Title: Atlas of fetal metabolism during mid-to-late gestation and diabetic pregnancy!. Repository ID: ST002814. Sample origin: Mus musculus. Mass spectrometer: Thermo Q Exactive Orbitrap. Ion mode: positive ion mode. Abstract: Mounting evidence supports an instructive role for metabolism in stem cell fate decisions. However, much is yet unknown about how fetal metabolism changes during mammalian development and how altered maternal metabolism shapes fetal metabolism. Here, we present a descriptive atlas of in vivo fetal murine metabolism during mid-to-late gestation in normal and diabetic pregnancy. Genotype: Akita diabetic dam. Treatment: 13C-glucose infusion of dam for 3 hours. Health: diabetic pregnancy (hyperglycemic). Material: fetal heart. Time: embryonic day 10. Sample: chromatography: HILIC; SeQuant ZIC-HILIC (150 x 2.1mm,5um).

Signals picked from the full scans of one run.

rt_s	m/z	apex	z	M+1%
403	228.1965	1.9e4	-	-
406	211.0890	2.5e5	-	-
406	221.0428	7.0e4	-	-
406	208.0789	6.8e4	-	-
406	309.0425	6.5e4	-	-
406	286.1501	6.4e4	-	-
406	757.0181	4.8e4	-	-
406	759.0155	4.4e4	-	-
406	400.1179	4.3e4	-	-
406	259.0932	4.3e4	-	-
406	716.0261	4.1e4	-	-
406	155.0455	4.1e4	-	-
406	330.1302	3.4e4	-	-
406	275.1356	3.4e4	-	-
406	128.0572	3.4e4	-	-
406	292.0361	2.8e4	-	-
406	214.1294	2.6e4	-	-
406	430.1266	2.5e4	-	-
406	213.0163	2.4e4	-	-
406	325.0354	1.9e4	-	-
409	289.0495	2.3e5	1	12
409	220.1184	2.1e5	1	11
409	212.0873	1.6e5	-	-
409	408.1444	1.4e5	1	13
409	203.0920	1.3e5	-	-
409	307.0599	1.2e5	-	-
409	258.0453	9.1e4	-	-
409	129.0412	8.9e4	-	-
409	216.0636	8.4e4	-	-
409	356.0917	6.0e4	-	-
409	264.1083	5.7e4	-	-
409	718.0233	5.2e4	-	-
409	318.9394	4.4e4	-	-
409	334.1403	4.1e4	-	-
409	139.0758	4.1e4	-	-
409	348.0866	4.1e4	-	-
409	720.0205	4.1e4	-	-
409	248.1133	4.0e4	-	-
409	163.0718	3.5e4	-	-
409	230.0427	3.3e4	-	-
